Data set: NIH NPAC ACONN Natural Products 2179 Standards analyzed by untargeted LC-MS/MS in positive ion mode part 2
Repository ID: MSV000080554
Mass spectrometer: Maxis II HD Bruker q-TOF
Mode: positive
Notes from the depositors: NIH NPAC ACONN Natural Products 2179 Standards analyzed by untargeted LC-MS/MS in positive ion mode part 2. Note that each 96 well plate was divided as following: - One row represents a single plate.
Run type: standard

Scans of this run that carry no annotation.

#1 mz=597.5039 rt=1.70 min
136.975 (12), 172.993 (5), 442.482 (6), 451.502 (5), 472.497 (8), 507.506 (9), 519.491 (31), 519.729 (6), 519.983 (6), 528.496 (100), 529.490 (6), 537.502 (13), 545.955 (7), 565.952 (8)

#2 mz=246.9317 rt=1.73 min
90.904 (19), 125.000 (29), 140.995 (12), 143.012 (23), 143.982 (33), 153.893 (32), 159.007 (100), 168.919 (23), 168.993 (26), 171.903 (47), 186.927 (69), 187.002 (60), 189.918 (30), 204.939 (12)

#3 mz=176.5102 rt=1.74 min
76.997 (6), 77.989 (5), 86.003 (31), 86.993 (9), 87.999 (4), 95.009 (100), 96.002 (14), 104.014 (48), 105.013 (6), 116.006 (42), 116.997 (3), 125.010 (21), 137.003 (4), 146.008 (24)

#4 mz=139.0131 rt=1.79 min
78.997 (26), 79.022 (13), 88.993 (16), 92.989 (9), 95.009 (14), 97.008 (100), 99.005 (10), 104.988 (6), 107.985 (7), 110.003 (8), 115.016 (10), 118.014 (8), 122.970 (19), 124.959 (11)

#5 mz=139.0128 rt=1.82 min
76.997 (6), 78.996 (44), 79.022 (7), 86.003 (6), 86.994 (6), 88.001 (4), 88.992 (18), 95.009 (14), 95.998 (15), 97.008 (100), 99.005 (8), 104.011 (6), 104.961 (11), 118.017 (6)

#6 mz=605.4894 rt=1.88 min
137.922 (11), 152.947 (62), 154.946 (9), 155.934 (16), 170.958 (100), 171.959 (11), 188.967 (9), 527.478 (8), 536.481 (8), 545.489 (61), 545.997 (22), 566.487 (11), 566.985 (7), 575.494 (12)

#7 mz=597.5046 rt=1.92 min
95.006 (7), 154.987 (20), 170.953 (8), 172.995 (15), 229.925 (10), 451.494 (8), 507.492 (9), 519.489 (46), 528.499 (100), 528.998 (15), 529.484 (7), 537.497 (23), 545.956 (15), 565.974 (11)

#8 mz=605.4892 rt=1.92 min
137.924 (9), 150.950 (8), 152.946 (37), 155.934 (20), 168.962 (7), 170.958 (100), 188.968 (17), 536.481 (9), 544.499 (8), 545.491 (71), 545.988 (9), 546.495 (8), 565.966 (10), 575.491 (21)

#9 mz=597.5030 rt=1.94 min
136.976 (10), 154.984 (13), 172.997 (10), 395.485 (7), 442.489 (5), 453.960 (6), 498.502 (7), 507.496 (14), 519.488 (21), 528.498 (100), 529.005 (14), 529.486 (5), 537.502 (16), 565.969 (6)

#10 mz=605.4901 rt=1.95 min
137.922 (7), 152.947 (52), 155.934 (24), 168.959 (9), 170.957 (100), 173.944 (8), 188.967 (11), 247.932 (12), 527.469 (10), 536.483 (7), 545.486 (76), 545.993 (15), 566.488 (8), 575.488 (12)

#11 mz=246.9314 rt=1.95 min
90.904 (21), 108.914 (11), 125.000 (10), 140.995 (18), 143.012 (45), 143.984 (22), 153.895 (30), 159.007 (96), 168.918 (32), 168.993 (27), 171.905 (100), 186.928 (92), 187.003 (51), 189.918 (17)

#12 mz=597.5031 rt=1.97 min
136.974 (10), 154.988 (6), 172.999 (5), 321.933 (9), 395.483 (6), 451.490 (9), 507.499 (12), 519.450 (5), 519.492 (13), 528.495 (100), 529.005 (19), 537.501 (14), 545.938 (5), 545.961 (5)

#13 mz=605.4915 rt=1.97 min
137.924 (9), 152.945 (29), 155.933 (21), 170.932 (9), 170.958 (100), 173.941 (9), 188.968 (21), 247.932 (15), 321.926 (8), 545.490 (74), 545.993 (15), 565.962 (12), 566.490 (10), 575.493 (38)

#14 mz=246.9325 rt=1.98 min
90.903 (25), 108.913 (14), 125.002 (17), 143.011 (34), 143.982 (23), 153.894 (25), 159.007 (100), 168.918 (38), 168.993 (14), 171.905 (55), 186.928 (60), 187.002 (63), 189.913 (14), 204.936 (15)

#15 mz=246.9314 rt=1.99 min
90.903 (17), 108.913 (15), 124.999 (31), 126.924 (16), 140.997 (18), 143.012 (48), 143.982 (28), 153.895 (37), 159.007 (87), 168.916 (51), 171.904 (100), 186.929 (100), 187.001 (77), 189.919 (31)

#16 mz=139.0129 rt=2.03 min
78.997 (26), 79.018 (10), 88.996 (4), 91.990 (9), 92.970 (3), 95.996 (4), 97.008 (100), 98.012 (4), 100.994 (3), 109.013 (6), 116.007 (3), 117.013 (4), 118.022 (13), 122.970 (25)

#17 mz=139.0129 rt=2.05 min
78.997 (26), 79.019 (10), 95.997 (7), 97.007 (100), 99.002 (9), 104.013 (5), 109.013 (10), 115.016 (6), 117.005 (6), 118.003 (5), 118.016 (5), 119.015 (5), 122.967 (12), 125.972 (5)

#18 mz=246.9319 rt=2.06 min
90.904 (22), 108.916 (12), 109.977 (11), 125.003 (20), 143.011 (34), 143.983 (44), 153.893 (38), 159.008 (97), 168.918 (46), 168.991 (21), 171.904 (46), 186.928 (100), 187.001 (45), 189.915 (18)

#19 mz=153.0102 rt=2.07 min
74.930 (7), 78.997 (32), 97.007 (100), 101.015 (12), 104.994 (9), 108.989 (15), 109.011 (12), 110.019 (17), 122.970 (8), 123.009 (15), 139.000 (9), 140.980 (9), 141.017 (21), 141.989 (18)

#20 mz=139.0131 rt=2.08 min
78.997 (42), 79.023 (17), 80.992 (8), 86.994 (9), 88.976 (8), 89.983 (7), 90.007 (8), 90.980 (13), 96.007 (12), 97.007 (100), 97.995 (11), 102.000 (9), 111.020 (7), 122.967 (17)

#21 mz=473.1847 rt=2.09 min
79.020 (80), 95.049 (29), 143.085 (28), 157.103 (45), 159.118 (24), 173.133 (23), 183.117 (29), 285.149 (60), 303.158 (35), 313.144 (47), 331.158 (56), 341.139 (40), 347.149 (74), 359.150 (100)

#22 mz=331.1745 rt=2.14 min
81.033 (8), 81.070 (44), 91.056 (7), 105.033 (14), 107.087 (8), 123.117 (100), 127.039 (8), 149.059 (49), 151.114 (14), 169.120 (16), 253.097 (8), 295.156 (29), 313.166 (20), 331.172 (31)

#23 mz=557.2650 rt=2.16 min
93.071 (11), 107.087 (22), 109.102 (29), 135.116 (44), 153.127 (79), 177.007 (17), 269.106 (10), 371.138 (10), 389.151 (69), 390.156 (17), 407.161 (32), 431.161 (100), 432.165 (17), 449.154 (44)

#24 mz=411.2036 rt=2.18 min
73.028 (5), 79.021 (58), 81.028 (5), 85.029 (13), 95.053 (5), 105.074 (5), 107.086 (20), 109.103 (11), 130.073 (7), 135.116 (33), 136.126 (5), 153.127 (45), 368.047 (4), 411.200 (100)

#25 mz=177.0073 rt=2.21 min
76.998 (8), 86.004 (26), 87.000 (10), 91.054 (9), 95.009 (100), 96.006 (29), 104.015 (43), 105.013 (17), 108.997 (8), 116.006 (18), 117.005 (9), 118.000 (15), 125.012 (16), 147.005 (9)

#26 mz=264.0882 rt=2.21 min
98.970 (20), 107.086 (13), 116.964 (19), 135.117 (12), 142.951 (60), 143.929 (15), 151.024 (19), 158.953 (100), 168.951 (22), 176.970 (16), 195.004 (33), 203.967 (26), 204.962 (45), 224.074 (12)

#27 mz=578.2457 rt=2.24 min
151.077 (10), 153.015 (11), 167.070 (100), 168.075 (10), 191.069 (16), 221.078 (9), 223.133 (38), 235.132 (21), 249.076 (18), 293.064 (24), 353.162 (22), 363.146 (21), 381.156 (17), 399.168 (56)

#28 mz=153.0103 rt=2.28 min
72.909 (7), 78.997 (36), 79.019 (12), 88.993 (14), 97.007 (100), 104.994 (25), 106.973 (7), 108.989 (13), 109.011 (12), 120.986 (8), 123.007 (16), 139.000 (13), 140.979 (29), 141.018 (36)

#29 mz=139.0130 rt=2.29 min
78.996 (23), 86.985 (11), 88.992 (25), 95.000 (11), 97.007 (100), 99.004 (16), 100.009 (10), 103.003 (12), 108.989 (13), 110.008 (11), 118.013 (12), 122.971 (12), 123.976 (17), 124.966 (17)

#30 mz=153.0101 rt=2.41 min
78.996 (33), 79.021 (18), 88.993 (11), 97.008 (100), 101.013 (21), 104.997 (17), 108.989 (16), 109.011 (10), 110.018 (27), 123.010 (33), 126.997 (10), 140.979 (44), 141.017 (21), 141.986 (15)

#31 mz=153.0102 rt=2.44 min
74.931 (8), 78.998 (73), 90.949 (9), 90.978 (11), 97.007 (100), 101.013 (14), 104.993 (10), 108.988 (13), 110.019 (30), 118.018 (9), 127.001 (15), 139.001 (19), 140.981 (28), 141.017 (41)

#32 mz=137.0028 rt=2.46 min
76.996 (3), 77.989 (7), 78.993 (3), 86.003 (16), 86.993 (55), 87.032 (4), 95.009 (74), 96.000 (100), 97.005 (8), 100.991 (4), 102.959 (4), 104.014 (37), 107.995 (4), 116.006 (10)

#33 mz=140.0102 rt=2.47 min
78.997 (62), 89.990 (15), 90.981 (15), 97.007 (100), 99.004 (59), 108.911 (15), 108.992 (15), 110.006 (20), 115.019 (16), 117.013 (14), 124.965 (25), 124.997 (17), 125.955 (15), 128.996 (19)

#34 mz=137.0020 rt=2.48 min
76.997 (4), 77.988 (27), 86.004 (32), 86.993 (56), 95.009 (100), 95.998 (81), 97.003 (20), 100.001 (6), 102.948 (7), 104.013 (22), 107.001 (3), 116.005 (11), 118.003 (3), 118.949 (5)

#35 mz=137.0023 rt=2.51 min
77.920 (5), 77.988 (34), 86.002 (16), 86.993 (46), 87.994 (19), 95.008 (92), 95.999 (100), 97.002 (11), 101.999 (5), 104.014 (53), 105.009 (8), 107.990 (6), 116.006 (16), 125.012 (11)

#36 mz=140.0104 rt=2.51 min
78.957 (19), 78.996 (69), 97.007 (100), 99.003 (73), 122.984 (12), 123.973 (37), 124.936 (22), 124.966 (94), 125.954 (24), 126.978 (16), 132.998 (18)

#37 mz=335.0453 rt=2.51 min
79.021 (100), 101.950 (79), 119.960 (35), 134.957 (37), 152.965 (29), 153.018 (88), 196.919 (28), 196.952 (34), 197.974 (27), 199.034 (28), 215.987 (51), 256.963 (30), 319.051 (49), 335.049 (29)

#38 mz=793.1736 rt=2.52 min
149.023 (29), 153.017 (100), 154.022 (19), 191.036 (15), 215.071 (21), 216.075 (16), 231.065 (12), 243.065 (53), 245.078 (19), 271.064 (51), 272.057 (13), 397.094 (90), 398.101 (31), 399.095 (27)

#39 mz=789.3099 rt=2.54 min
147.043 (9), 149.022 (28), 153.019 (97), 215.069 (49), 216.074 (7), 219.029 (10), 231.069 (10), 243.069 (25), 245.082 (22), 271.063 (47), 303.049 (8), 397.091 (100), 397.268 (6), 398.097 (13)

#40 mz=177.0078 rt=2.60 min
86.004 (25), 86.995 (13), 87.994 (7), 91.054 (9), 95.009 (100), 96.005 (35), 97.001 (12), 104.014 (31), 116.004 (15), 117.003 (18), 117.999 (9), 125.009 (9), 126.009 (8), 147.005 (11)

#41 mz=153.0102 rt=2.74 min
78.998 (28), 79.021 (19), 90.981 (8), 97.008 (100), 101.017 (14), 104.995 (20), 109.011 (16), 110.019 (26), 115.016 (8), 122.968 (10), 123.008 (20), 124.986 (9), 140.982 (31), 141.016 (33)

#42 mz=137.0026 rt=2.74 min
77.987 (28), 86.003 (10), 86.993 (50), 87.995 (7), 95.009 (100), 96.000 (75), 97.005 (14), 99.005 (6), 101.007 (4), 102.951 (5), 103.977 (6), 104.016 (57), 116.006 (22), 125.012 (16)

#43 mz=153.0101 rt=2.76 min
78.996 (54), 79.019 (27), 88.996 (7), 90.979 (8), 97.007 (100), 101.017 (15), 108.987 (15), 109.010 (9), 110.020 (26), 118.016 (13), 123.007 (7), 140.981 (38), 141.017 (14), 141.988 (18)

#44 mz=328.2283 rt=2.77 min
74.992 (2), 79.021 (2), 96.053 (2), 97.950 (2), 106.066 (5), 107.073 (88), 108.076 (6), 147.081 (3), 190.930 (3), 195.116 (3), 197.129 (3), 200.144 (4), 321.032 (2), 328.228 (100)

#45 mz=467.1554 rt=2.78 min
111.046 (19), 123.044 (30), 129.055 (15), 151.038 (14), 165.056 (11), 171.065 (6), 179.070 (9), 191.070 (8), 193.049 (10), 207.068 (21), 217.052 (8), 235.061 (100), 253.074 (16), 467.154 (11)

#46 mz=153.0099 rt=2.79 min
74.929 (6), 78.996 (11), 79.020 (17), 90.978 (6), 97.008 (100), 104.995 (8), 108.987 (9), 109.013 (9), 118.018 (11), 122.971 (7), 123.013 (9), 139.000 (8), 140.979 (16), 141.017 (30)

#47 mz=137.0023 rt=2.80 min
70.978 (3), 77.986 (15), 86.004 (29), 86.993 (78), 95.009 (100), 95.998 (90), 97.002 (4), 99.994 (5), 100.980 (4), 104.015 (47), 116.005 (9), 116.995 (5), 118.994 (5), 125.012 (18)

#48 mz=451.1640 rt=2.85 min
79.020 (100), 83.049 (16), 85.064 (32), 99.044 (11), 111.044 (82), 112.043 (11), 113.060 (50), 129.054 (20), 131.068 (18), 159.066 (14), 197.082 (26), 217.105 (18), 269.102 (12), 355.136 (24)

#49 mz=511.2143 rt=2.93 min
79.021 (12), 147.118 (11), 173.136 (11), 201.005 (15), 201.164 (12), 219.018 (24), 237.027 (63), 255.040 (20), 279.040 (100), 280.039 (18), 321.049 (58), 433.199 (46), 433.701 (40), 434.210 (11)

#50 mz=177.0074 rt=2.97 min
86.003 (26), 86.993 (12), 87.993 (9), 95.009 (100), 96.007 (36), 97.004 (11), 104.014 (42), 105.014 (9), 108.995 (7), 116.006 (18), 117.004 (21), 118.001 (12), 125.012 (10), 147.006 (10)

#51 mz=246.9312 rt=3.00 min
90.903 (22), 108.913 (15), 125.001 (22), 140.995 (14), 143.012 (54), 143.981 (33), 153.894 (45), 159.009 (100), 168.918 (36), 168.992 (12), 171.905 (79), 186.929 (97), 187.002 (48), 189.915 (17)

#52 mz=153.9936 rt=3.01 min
76.927 (33), 78.996 (12), 79.021 (100), 90.946 (16), 97.010 (37), 103.996 (15), 104.993 (13), 115.023 (12), 116.909 (12), 118.926 (11), 140.979 (16), 141.017 (19), 141.988 (17), 143.050 (13)

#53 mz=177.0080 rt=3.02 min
86.004 (38), 86.995 (14), 91.055 (10), 95.009 (100), 96.006 (42), 97.005 (9), 104.014 (75), 108.996 (9), 116.005 (23), 117.005 (19), 118.000 (16), 125.010 (13), 126.009 (13), 147.006 (10)

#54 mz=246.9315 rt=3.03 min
90.903 (15), 125.002 (17), 140.996 (19), 143.011 (49), 143.985 (19), 153.897 (33), 159.006 (64), 168.917 (35), 168.992 (21), 171.905 (53), 186.928 (100), 187.004 (44), 189.915 (14), 204.938 (13)

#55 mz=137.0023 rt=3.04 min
76.975 (4), 77.987 (14), 79.003 (6), 86.004 (26), 86.993 (100), 87.996 (4), 95.010 (89), 95.999 (74), 97.004 (4), 99.999 (5), 104.015 (45), 108.018 (14), 116.005 (20), 125.012 (13)

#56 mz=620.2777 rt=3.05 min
130.065 (80), 131.073 (13), 134.098 (12), 157.100 (13), 162.127 (19), 178.123 (12), 185.074 (13), 200.104 (33), 214.123 (12), 226.092 (18), 331.182 (18), 584.261 (16), 602.273 (63), 620.282 (100)

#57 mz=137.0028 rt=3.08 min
76.998 (6), 77.989 (21), 86.003 (20), 86.993 (59), 87.929 (4), 87.999 (8), 95.009 (100), 95.999 (82), 97.001 (7), 99.005 (4), 100.001 (5), 104.015 (58), 106.996 (6), 116.006 (16)

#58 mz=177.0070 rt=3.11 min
76.999 (6), 86.004 (23), 86.997 (8), 87.995 (7), 95.009 (100), 96.007 (27), 97.003 (18), 104.015 (46), 105.011 (8), 116.005 (20), 117.003 (14), 117.999 (14), 125.012 (6), 146.007 (6)

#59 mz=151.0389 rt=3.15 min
72.935 (15), 80.997 (12), 87.903 (8), 90.947 (100), 91.984 (10), 95.041 (9), 102.989 (9), 105.043 (9), 108.958 (23), 109.014 (12), 126.968 (14), 135.936 (16), 138.954 (10), 151.041 (40)

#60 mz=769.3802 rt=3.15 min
109.065 (7), 130.065 (29), 159.088 (6), 160.077 (5), 185.070 (7), 197.095 (7), 199.108 (37), 200.107 (16), 201.115 (6), 691.349 (12), 692.355 (7), 709.363 (27), 710.366 (11), 769.383 (100)

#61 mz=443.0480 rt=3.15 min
152.969 (10), 224.983 (27), 225.161 (6), 242.996 (100), 243.998 (31), 255.006 (6), 273.009 (7), 278.992 (9), 302.087 (7), 333.008 (69), 334.006 (14), 351.016 (24), 365.140 (9), 383.052 (17)

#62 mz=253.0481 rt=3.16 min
86.003 (21), 103.024 (16), 105.032 (13), 105.109 (11), 117.023 (27), 118.030 (13), 122.013 (12), 131.014 (17), 133.015 (10), 140.024 (11), 151.039 (100), 157.923 (13), 158.954 (25), 215.026 (10)

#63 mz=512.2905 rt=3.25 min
107.085 (5), 119.088 (7), 123.081 (34), 124.063 (6), 130.065 (24), 149.072 (82), 150.077 (15), 185.071 (6), 246.136 (6), 365.225 (28), 366.219 (13), 383.234 (100), 384.240 (46), 512.294 (14)

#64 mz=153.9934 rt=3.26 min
72.938 (15), 78.991 (9), 79.021 (100), 97.009 (38), 101.016 (10), 108.959 (21), 120.942 (6), 122.967 (13), 123.913 (7), 123.971 (10), 124.983 (9), 133.921 (7), 141.990 (7), 151.962 (7)

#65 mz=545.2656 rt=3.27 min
107.087 (18), 109.067 (14), 130.066 (100), 131.070 (11), 132.080 (11), 159.093 (10), 163.076 (14), 185.073 (30), 200.108 (12), 331.180 (12), 509.245 (14), 511.262 (32), 527.257 (15), 529.271 (17)

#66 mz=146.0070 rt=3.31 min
70.958 (26), 77.988 (27), 86.004 (38), 86.993 (59), 89.905 (13), 90.947 (24), 95.010 (100), 95.997 (18), 104.015 (48), 108.959 (21), 115.979 (10), 116.007 (32), 124.989 (10), 125.012 (12)

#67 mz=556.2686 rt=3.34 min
159.068 (20), 160.074 (3), 172.077 (4), 203.034 (5), 270.186 (100), 271.189 (18), 556.273 (27)

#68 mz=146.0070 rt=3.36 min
72.937 (17), 77.000 (19), 77.984 (15), 86.003 (43), 86.994 (53), 90.948 (34), 95.009 (87), 96.000 (65), 97.000 (30), 104.014 (100), 105.012 (12), 107.001 (16), 108.954 (14), 134.919 (41)

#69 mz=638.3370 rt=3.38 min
130.066 (3), 140.012 (2), 235.139 (1), 263.167 (3), 288.140 (1), 330.195 (1), 370.176 (2), 371.177 (19), 372.182 (23), 373.189 (4), 501.242 (5), 509.278 (1), 620.326 (2), 638.340 (100)

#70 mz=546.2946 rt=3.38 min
118.069 (17), 130.065 (100), 132.079 (51), 148.076 (18), 185.070 (69), 200.111 (33), 303.177 (17), 331.182 (18), 333.044 (71), 333.198 (38), 334.047 (43), 511.261 (82), 529.272 (82), 530.270 (28)

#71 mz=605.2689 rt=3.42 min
130.065 (100), 131.069 (11), 132.080 (21), 152.949 (12), 170.959 (40), 185.073 (60), 188.967 (13), 491.232 (12), 499.268 (13), 509.244 (13), 511.261 (12), 527.257 (27), 545.492 (23), 545.987 (10)

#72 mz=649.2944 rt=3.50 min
107.086 (28), 109.063 (27), 118.065 (18), 130.064 (100), 132.081 (32), 135.080 (35), 163.077 (28), 185.071 (66), 198.093 (21), 200.106 (47), 331.178 (51), 493.252 (37), 511.260 (63), 512.268 (21)

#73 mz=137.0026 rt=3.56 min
77.988 (34), 86.004 (27), 86.993 (100), 87.995 (8), 95.011 (75), 95.997 (86), 97.004 (14), 100.003 (9), 102.955 (10), 104.014 (40), 107.002 (7), 116.007 (22), 117.001 (11), 125.007 (9)

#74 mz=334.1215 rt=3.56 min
95.088 (25), 98.976 (50), 109.101 (26), 116.004 (25), 116.985 (55), 134.956 (34), 134.997 (45), 152.968 (34), 153.006 (34), 176.988 (33), 189.163 (19), 195.000 (100), 197.973 (18), 213.010 (46)

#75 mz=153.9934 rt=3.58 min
72.938 (9), 79.021 (100), 87.985 (8), 88.991 (8), 95.063 (10), 108.956 (8), 118.888 (10), 126.028 (14), 138.937 (13), 140.980 (12), 142.005 (5), 150.939 (8)

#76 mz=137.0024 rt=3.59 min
77.987 (16), 79.026 (11), 86.002 (29), 86.993 (62), 87.999 (7), 95.010 (100), 95.999 (66), 97.004 (10), 98.983 (7), 104.013 (75), 107.000 (9), 108.014 (12), 116.004 (9), 125.011 (12)

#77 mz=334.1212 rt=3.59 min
93.069 (25), 95.010 (27), 98.975 (45), 101.948 (44), 107.085 (31), 119.959 (72), 134.958 (45), 134.978 (34), 134.995 (50), 152.967 (70), 176.977 (29), 194.999 (100), 255.003 (37), 256.927 (27)

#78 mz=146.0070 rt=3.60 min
70.957 (7), 72.936 (8), 77.987 (8), 86.003 (39), 86.993 (50), 90.948 (23), 95.009 (100), 95.999 (21), 104.015 (44), 108.010 (8), 108.963 (15), 116.008 (8), 116.909 (10), 134.919 (17)

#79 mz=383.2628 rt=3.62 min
81.069 (66), 95.085 (35), 107.084 (31), 109.101 (33), 121.102 (76), 123.078 (30), 123.115 (25), 135.082 (25), 177.165 (50), 205.158 (100), 287.205 (55), 287.240 (42), 305.212 (100), 306.208 (29)

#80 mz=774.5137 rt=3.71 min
95.084 (10), 109.102 (14), 135.118 (9), 181.086 (7), 205.124 (8), 219.139 (9), 237.149 (9), 245.156 (10), 263.164 (11), 301.217 (95), 302.222 (10), 319.228 (100), 320.231 (15), 379.248 (9)

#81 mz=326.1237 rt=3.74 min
95.086 (25), 98.975 (78), 116.986 (79), 119.083 (25), 134.978 (28), 134.999 (26), 167.038 (58), 173.905 (30), 176.990 (24), 188.925 (55), 195.000 (100), 213.009 (42), 218.101 (48), 227.107 (23)

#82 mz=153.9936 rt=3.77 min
78.997 (11), 79.020 (100), 97.006 (25), 108.962 (13), 110.010 (12), 123.039 (11), 134.913 (5), 138.997 (10)

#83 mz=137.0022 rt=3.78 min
76.996 (12), 77.988 (33), 86.005 (32), 86.993 (37), 87.018 (5), 94.979 (7), 95.009 (100), 95.998 (97), 97.009 (12), 99.999 (10), 104.014 (66), 105.006 (13), 116.002 (8), 125.009 (9)

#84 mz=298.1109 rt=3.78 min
98.972 (34), 104.015 (21), 107.084 (41), 116.987 (56), 125.008 (22), 134.977 (15), 134.996 (37), 146.010 (16), 147.116 (29), 153.006 (41), 166.045 (20), 176.990 (38), 192.962 (29), 195.001 (100)

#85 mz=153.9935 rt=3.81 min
78.992 (10), 79.020 (100), 90.948 (18), 100.944 (15), 101.011 (12), 108.958 (12), 115.984 (11), 116.908 (8), 120.937 (10), 135.048 (9), 136.986 (13), 138.927 (5), 138.949 (8), 147.922 (10)

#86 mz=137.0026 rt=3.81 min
69.987 (4), 76.995 (12), 77.988 (24), 86.005 (38), 86.993 (57), 87.929 (6), 87.993 (8), 95.009 (100), 95.999 (65), 97.003 (4), 99.004 (5), 102.952 (7), 104.013 (17), 111.005 (4)

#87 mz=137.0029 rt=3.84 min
71.954 (5), 73.981 (8), 74.013 (7), 77.987 (18), 78.999 (9), 86.002 (39), 86.993 (100), 87.909 (6), 95.009 (97), 95.998 (51), 97.000 (29), 101.990 (6), 104.015 (50), 116.004 (22)

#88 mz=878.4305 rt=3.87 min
105.070 (4), 118.042 (4), 133.066 (6), 134.074 (3), 150.069 (2), 151.072 (2), 161.059 (6), 165.092 (11), 178.100 (2), 193.086 (100), 194.088 (9), 371.184 (10), 372.188 (3)

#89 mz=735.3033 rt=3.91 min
79.020 (14), 105.034 (72), 106.036 (8), 143.086 (9), 187.113 (9), 195.115 (10), 201.127 (9), 269.190 (22), 279.175 (30), 297.187 (71), 298.193 (9), 315.199 (12), 597.272 (100), 598.277 (37)

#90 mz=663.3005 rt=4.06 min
133.105 (32), 173.098 (27), 199.148 (25), 237.093 (26), 237.127 (41), 237.164 (34), 247.145 (35), 265.161 (60), 283.170 (60), 293.153 (71), 311.165 (100), 329.175 (32), 353.179 (45), 371.185 (45)

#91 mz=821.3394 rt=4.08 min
79.020 (18), 105.034 (54), 225.128 (17), 239.148 (17), 249.165 (20), 267.174 (70), 268.179 (15), 277.160 (29), 295.169 (100), 296.174 (20), 313.180 (47), 355.187 (33), 683.310 (81), 684.314 (20)
